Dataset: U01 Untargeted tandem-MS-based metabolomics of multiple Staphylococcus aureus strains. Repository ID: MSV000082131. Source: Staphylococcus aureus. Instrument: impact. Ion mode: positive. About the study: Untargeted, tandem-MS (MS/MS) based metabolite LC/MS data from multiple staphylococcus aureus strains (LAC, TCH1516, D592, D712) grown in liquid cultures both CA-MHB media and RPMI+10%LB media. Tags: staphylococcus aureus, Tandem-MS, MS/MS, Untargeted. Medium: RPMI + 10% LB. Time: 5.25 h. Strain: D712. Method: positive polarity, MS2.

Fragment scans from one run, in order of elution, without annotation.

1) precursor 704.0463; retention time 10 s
644.021; 100
645.005; 12
645.043; 12
86.098; 7
602.034; 7
643.946; 6
397.095; 6
611.021; 6
176.060; 5
318.968; 5
288.158; 5
434.070; 4
342.971; 4
250.796; 4
663.864; 4

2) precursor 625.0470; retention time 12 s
622.030; 100
623.031; 31
540.007; 14
477.991; 5
558.017; 5
541.009; 4
393.971; 3

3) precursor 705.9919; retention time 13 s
226.951; 100
191.077; 51
300.898; 31
158.964; 31
368.878; 30
219.083; 28
458.860; 25
322.885; 21
232.909; 18
254.903; 16
504.851; 15
327.054; 13
390.889; 13
362.929; 13
526.852; 11
227.964; 10
602.038; 9
436.879; 9

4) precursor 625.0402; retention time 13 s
622.031; 100
623.031; 25
540.009; 15
226.951; 9
396.838; 9
328.844; 9
219.081; 8
216.921; 6
477.994; 5
191.078; 5
541.015; 4
158.964; 4
464.824; 4
346.859; 4
558.020; 4
476.000; 3

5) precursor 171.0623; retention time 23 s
134.060; 100
152.065; 17
124.074; 11
135.066; 10
94.063; 8
96.080; 7
123.065; 6
137.047; 5
109.050; 5
94.044; 5
106.058; 4
136.068; 4
157.069; 4

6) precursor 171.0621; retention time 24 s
134.061; 100
152.072; 17
135.061; 12
110.071; 11
124.070; 10
123.064; 6
70.038; 6
105.072; 5
97.079; 5
108.044; 5
160.044; 5

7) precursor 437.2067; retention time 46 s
156.076; 100
110.071; 74
203.102; 63
437.212; 46
136.076; 37
207.112; 13
204.105; 8
157.077; 8
169.060; 7
391.205; 6
419.199; 6
269.158; 5
86.096; 5
111.072; 3

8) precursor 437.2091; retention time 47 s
156.076; 100
203.102; 68
110.070; 64
136.075; 45
437.215; 34
207.113; 11
204.103; 9
157.079; 7
86.098; 7
169.061; 5
391.207; 5
137.079; 5
247.154; 5
111.073; 4
269.163; 4
166.060; 4
143.120; 3

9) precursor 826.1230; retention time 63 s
622.024; 100
188.069; 38
623.028; 13
205.096; 11
189.071; 5

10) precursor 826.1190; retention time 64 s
622.028; 100
188.070; 42
205.097; 13
623.029; 13
189.074; 5
146.060; 4

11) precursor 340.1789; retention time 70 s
110.071; 100
323.149; 50
155.093; 43
266.126; 39
288.107; 37
249.098; 34
305.136; 33
260.110; 19
227.104; 18
186.084; 16
287.123; 15
248.117; 13
267.125; 12
221.103; 12
244.128; 12
306.136; 9
158.099; 8
121.042; 8

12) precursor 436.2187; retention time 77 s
436.223; 100
308.158; 72
391.210; 47
211.108; 33
419.195; 20
392.203; 15
188.069; 11
151.049; 10
201.117; 8
136.078; 8
289.171; 7
290.161; 6
309.157; 6
262.145; 5
111.056; 5
266.108; 5
170.046; 5
192.068; 5

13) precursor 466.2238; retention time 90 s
338.168; 100
421.205; 76
241.115; 28
266.108; 26
339.172; 23
449.190; 23
422.220; 14
320.158; 13
173.129; 12
436.223; 11
242.118; 10
391.193; 9
308.156; 8
110.071; 7
422.171; 7
240.102; 7
420.226; 7
392.169; 7

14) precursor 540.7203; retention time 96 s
201.123; 100
130.050; 34
262.104; 30
245.079; 29
286.135; 22
185.053; 20
231.094; 20
397.130; 19
229.118; 17
227.066; 17
218.086; 16
171.077; 16
181.060; 16
156.102; 15
189.089; 15
202.127; 14
244.094; 14
256.091; 14

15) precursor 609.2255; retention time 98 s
466.231; 100
199.071; 41
467.232; 30
266.146; 24
494.223; 19
363.129; 16
155.115; 14
284.131; 14
381.141; 13
495.222; 13
201.121; 13
167.080; 12
138.092; 12
183.079; 11
398.171; 10
284.164; 10
511.240; 9
183.115; 8

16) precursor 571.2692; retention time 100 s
187.107; 100
268.089; 29
286.102; 15
367.150; 14
227.103; 14
185.059; 13
188.115; 10
258.111; 10
240.096; 7
199.107; 7
295.137; 7
240.123; 6
428.204; 6
203.097; 6
476.221; 6
269.090; 6
287.112; 6
428.229; 6

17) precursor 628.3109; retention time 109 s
244.166; 100
628.319; 86
314.119; 37
245.169; 18
226.154; 17
147.113; 16
315.204; 14
129.104; 14
625.037; 9
169.096; 9
130.084; 6
201.126; 6
344.184; 5
288.120; 5
199.099; 5
200.094; 5
317.091; 5
227.166; 4

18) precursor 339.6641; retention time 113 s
235.084; 100
304.103; 61
190.062; 31
217.071; 23
322.113; 20
130.048; 20
110.071; 19
180.076; 18
189.079; 16
134.071; 14
305.104; 12
236.094; 12
227.105; 8
166.077; 8
193.071; 8
156.075; 7
181.082; 7
218.060; 7

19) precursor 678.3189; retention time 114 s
244.127; 100
678.325; 92
417.187; 92
322.115; 82
304.104; 80
435.198; 75
235.083; 60
407.208; 39
389.191; 35
418.191; 29
408.211; 17
332.146; 17
294.120; 13
305.106; 11
323.115; 10
245.076; 10
436.198; 8
147.076; 8

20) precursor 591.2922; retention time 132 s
332.145; 100
223.155; 91
110.071; 56
185.089; 52
591.284; 44
251.149; 42
361.195; 41
178.132; 40
235.093; 36
224.160; 27
314.136; 25
484.203; 25
157.099; 23
411.721; 22
424.716; 19
148.059; 18
362.195; 18
344.180; 17

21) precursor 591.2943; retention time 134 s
332.144; 100
223.154; 87
251.150; 54
110.070; 48
235.095; 33
157.097; 32
240.136; 31
185.092; 30
361.199; 29
424.724; 25
178.134; 24
591.303; 23
484.199; 22
239.150; 19
138.065; 17
460.243; 17
425.228; 16
344.180; 16

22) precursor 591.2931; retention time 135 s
332.145; 100
223.154; 70
591.293; 55
235.087; 40
110.070; 38
251.150; 35
185.092; 34
361.198; 29
424.713; 22
376.195; 17
333.144; 16
411.721; 16
239.152; 15
460.245; 14
484.198; 14
257.156; 14
240.135; 14
178.131; 13

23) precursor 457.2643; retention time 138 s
245.114; 100
185.161; 11
203.104; 10
197.124; 8
148.059; 6
167.085; 6
215.141; 6
246.117; 5
255.106; 5
308.173; 5
217.119; 5
134.073; 5
228.123; 4
86.096; 4
181.099; 4
180.074; 4
295.103; 4
259.087; 3

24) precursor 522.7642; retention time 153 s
332.146; 100
235.092; 89
373.173; 58
240.133; 45
131.117; 41
129.103; 37
148.060; 36
217.085; 33
185.093; 31
472.239; 31
84.080; 27
245.074; 22
484.207; 21
239.149; 21
157.096; 20
314.133; 18
110.069; 18
355.162; 17

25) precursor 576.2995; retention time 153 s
314.171; 100
217.118; 96
363.174; 43
235.117; 40
266.125; 37
428.212; 24
155.092; 20
315.172; 19
110.070; 17
331.159; 17
419.717; 16
573.313; 16
500.233; 15
245.129; 14
183.148; 11
218.124; 11
226.119; 10
195.111; 10

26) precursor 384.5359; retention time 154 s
110.071; 100
266.124; 73
155.093; 46
235.117; 37
363.175; 30
259.132; 26
249.097; 23
207.123; 19
217.117; 19
315.151; 16
345.168; 13
208.108; 11
101.072; 10
183.147; 10
199.108; 9
84.045; 8
181.097; 8
248.111; 8

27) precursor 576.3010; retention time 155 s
314.171; 100
217.119; 88
266.125; 43
235.118; 40
363.178; 40
110.073; 20
315.171; 19
500.236; 18
155.092; 15
573.316; 15
419.718; 14
428.211; 12
249.099; 10
331.161; 9
391.173; 9
183.150; 8
267.126; 8
301.153; 8

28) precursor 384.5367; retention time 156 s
110.071; 100
266.126; 61
155.093; 56
259.135; 28
363.177; 23
249.098; 23
235.118; 23
207.124; 22
217.119; 20
315.153; 13
237.126; 11
183.149; 10
84.046; 10
101.071; 10
345.169; 9
248.115; 9
221.104; 8
181.096; 8

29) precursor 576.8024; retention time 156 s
314.170; 100
217.118; 77
266.125; 41
363.176; 37
235.118; 31
315.170; 17
155.092; 16
428.215; 15
110.071; 14
500.238; 13
249.100; 13
573.314; 13
419.717; 12
218.120; 10
331.162; 9
259.138; 8
245.125; 7
101.070; 7

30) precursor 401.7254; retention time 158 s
244.129; 100
147.076; 71
233.128; 67
299.206; 45
136.075; 44
281.195; 43
181.135; 41
130.049; 37
129.100; 33
183.150; 31
261.122; 27
227.099; 25
182.129; 21
282.185; 18
200.135; 18
84.081; 18
271.213; 17
264.174; 15
